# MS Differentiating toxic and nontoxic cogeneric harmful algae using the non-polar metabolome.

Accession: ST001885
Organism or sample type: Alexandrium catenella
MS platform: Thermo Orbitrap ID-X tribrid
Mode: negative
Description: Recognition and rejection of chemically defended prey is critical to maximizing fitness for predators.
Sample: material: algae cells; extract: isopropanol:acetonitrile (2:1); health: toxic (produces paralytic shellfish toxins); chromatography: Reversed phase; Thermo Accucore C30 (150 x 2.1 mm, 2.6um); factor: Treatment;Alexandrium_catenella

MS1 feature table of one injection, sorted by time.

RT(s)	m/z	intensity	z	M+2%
227	699.465	1.0e5	-	-
227	917.610	7.5e4	-	-
227	1197.681	7.1e4	-	-
227	609.521	3.7e5	1	-
227	879.595	2.4e5	-	-
227	830.535	2.1e5	1	-
227	639.495	1.2e5	-	-
227	916.535	8.5e4	-	-
227	415.001	7.7e4	-	-
228	1759.194	2.9e5	1	70
228	1097.649	2.9e5	1	20
228	1451.093	2.7e5	1	45
228	958.574	8.5e4	-	-
228	888.552	7.6e4	1	-
229	784.561	2.0e5	-	-
229	837.652	1.3e5	-	-
229	851.624	1.2e5	-	-
229	1607.171	7.5e4	1	67
229	838.642	7.5e4	-	-
229	852.639	7.0e4	-	-
230	719.495	3.9e5	-	-
230	831.270	7.5e4	-	-
231	784.574	2.3e5	1	30
231	836.564	2.0e5	1	34
231	1519.088	1.2e5	1	54
231	739.516	9.5e4	-	-
231	1713.184	1.5e5	-	-
231	785.561	1.2e5	-	-
231	880.599	1.2e5	-	-
232	846.529	3.9e5	1	16
232	835.570	3.5e5	1	-
232	746.543	1.4e5	1	-
232	1544.162	1.3e5	1	55
232	716.487	1.1e5	-	-
232	784.553	8.5e4	-	-
233	1546.103	1.3e5	1	-
233	776.517	1.2e5	-	-
233	1714.187	8.7e4	-	-
233	785.576	8.3e4	-	-
233	811.464	3.8e5	1	-
233	765.484	3.7e5	1	-
233	816.564	3.6e5	-	-
233	839.496	1.5e5	-	-
233	1712.180	1.1e5	-	-
233	1772.224	1.0e5	-	-
233	1670.208	9.1e4	1	100
234	808.559	1.5e5	1	-
234	637.516	8.5e4	-	-
234	1666.960	7.7e4	-	-
235	639.495	3.4e5	1	-
235	983.503	2.8e5	1	-
235	631.334	2.0e5	1	-
235	1543.084	1.9e5	1	87
235	796.522	1.3e5	-	-
235	817.514	1.1e5	1	-
235	926.621	9.2e4	-	-
235	980.570	8.8e4	-	-
236	770.579	2.0e5	1	-
236	736.492	9.8e4	1	-
236	669.450	3.7e5	1	12
236	746.497	3.4e5	1	-
236	664.440	1.6e5	-	-
236	1615.128	1.4e5	1	53
236	821.534	1.2e5	1	-
236	1092.568	7.5e4	1	-
236	1074.593	7.3e4	1	-
237	1123.664	3.8e5	1	22
237	795.527	3.1e5	1	-
237	793.514	1.9e5	1	74
237	710.431	1.2e5	-	-
237	538.449	9.8e4	-	-
237	963.602	9.3e4	1	-
237	586.424	9.1e4	-	-
237	862.626	8.4e4	1	-
237	367.003	7.6e4	-	-
237	1560.026	1.7e5	1	-
237	644.489	1.7e5	1	-
237	851.508	1.6e5	1	-
237	915.457	1.5e5	-	-
237	1043.561	1.5e5	1	-
237	929.525	1.4e5	1	-
237	756.563	1.4e5	-	-
237	1013.514	1.4e5	1	-
237	577.495	1.3e5	-	-
237	714.491	1.0e5	-	-
237	469.402	1.0e5	-	-
237	934.579	7.7e4	-	-
238	788.545	3.5e5	1	-
238	1632.071	2.5e5	1	70
238	951.507	1.1e5	-	-
238	1780.145	9.2e4	1	90
238	999.582	7.3e4	-	-
239	1239.971	2.0e5	1	-
239	1077.598	1.6e5	1	-
239	996.658	1.6e5	1	-
239	786.529	1.2e5	-	-
239	173.436	1.1e5	-	-
239	218.989	9.6e4	-	-
239	619.019	8.0e4	-	-
239	798.538	7.6e4	-	-
239	864.546	1.3e5	1	-
239	1107.318	1.0e5	-	-
239	463.023	8.1e4	-	-
239	399.009	7.1e4	-	-
239	966.668	7.0e4	-	-
240	883.848	3.3e5	1	29
240	486.428	3.2e5	1	-
240	811.514	2.1e5	1	33
240	981.488	1.1e5	1	-
240	970.509	1.0e5	-	-
240	769.547	1.0e5	-	-
240	401.005	9.9e4	-	-
240	935.520	9.8e4	1	-
240	583.002	7.1e4	-	-
241	889.530	2.7e5	1	-
241	159.975	2.2e5	-	-
241	1035.627	1.7e5	1	-
241	918.547	1.0e5	-	-
241	909.535	1.0e5	1	-
241	351.008	7.9e4	-	-
241	712.492	2.1e5	1	-
241	1409.958	1.4e5	1	62
241	911.482	1.3e5	1	-
241	949.570	1.2e5	-	-
241	784.574	1.1e5	1	-
241	156.981	8.5e4	-	-
242	850.569	1.4e5	-	-
242	914.598	1.0e5	1	-
242	529.031	9.5e4	-	-
242	615.044	9.1e4	-	-
242	829.547	8.3e4	-	-
242	283.001	8.2e4	-	-
242	581.420	7.8e4	-	-
242	834.565	7.7e4	-	-
242	917.544	1.4e5	-	-
242	896.626	8.0e4	1	-
242	649.449	7.6e4	-	-
242	531.027	7.1e4	-	-
243	889.577	2.6e5	1	-
243	1025.254	2.5e5	1	76
243	875.562	1.2e5	-	-
243	839.514	1.1e5	-	-
243	1173.762	7.7e4	1	-
243	866.562	7.5e4	-	-
243	596.489	7.2e4	-	-
244	816.564	1.4e5	-	-
244	549.527	2.1e5	-	-
244	1221.783	2.0e5	1	-
244	910.561	1.1e5	1	-
244	797.598	9.3e4	-	-
244	586.480	9.1e4	-	-
244	481.013	9.0e4	-	-
244	602.479	9.0e4	-	-
244	561.419	8.7e4	-	-
244	1175.776	8.7e4	-	-
244	517.011	7.5e4	-	-
245	700.477	2.4e5	1	-
246	1593.111	1.1e5	1	70
246	1611.022	9.8e4	-	-
246	963.603	8.4e4	-	-
246	1588.036	2.7e5	1	71
246	689.487	2.5e5	1	33
246	796.594	2.0e5	-	-
246	882.558	1.7e5	1	-
246	1048.505	1.2e5	1	-
246	351.008	8.4e4	-	-
246	1041.545	8.1e4	-	-
246	1448.033	8.0e4	1	-
246	969.524	7.9e4	1	-
246	550.530	7.7e4	-	-
247	759.518	3.7e5	1	-
247	971.503	2.9e5	1	-
247	731.489	2.4e5	1	-
247	495.454	2.1e5	-	-
247	1381.007	1.9e5	1	44
247	929.490	1.5e5	1	-
247	1000.537	1.4e5	-	-
247	667.526	1.2e5	-	-
247	1015.529	1.2e5	1	-
247	651.531	1.1e5	-	-
247	719.466	1.1e5	-	-
247	153.868	9.4e4	-	-
247	733.502	8.2e4	-	-
247	201.802	8.1e4	-	-
247	991.581	7.1e4	-	-
247	649.480	1.8e5	1	-
247	995.632	1.3e5	1	-
247	231.932	1.3e5	-	-
247	172.830	1.2e5	-	-
247	600.440	1.0e5	-	-
247	721.461	7.0e4	-	-
248	775.496	3.4e5	1	-
248	746.467	2.9e5	1	-
248	170.833	2.0e5	-	-
248	935.554	1.7e5	1	-
248	168.836	1.6e5	-	-
248	1151.955	1.4e5	1	-
248	200.859	1.4e5	-	-
248	774.500	1.0e5	-	-
248	845.467	7.7e4	-	-
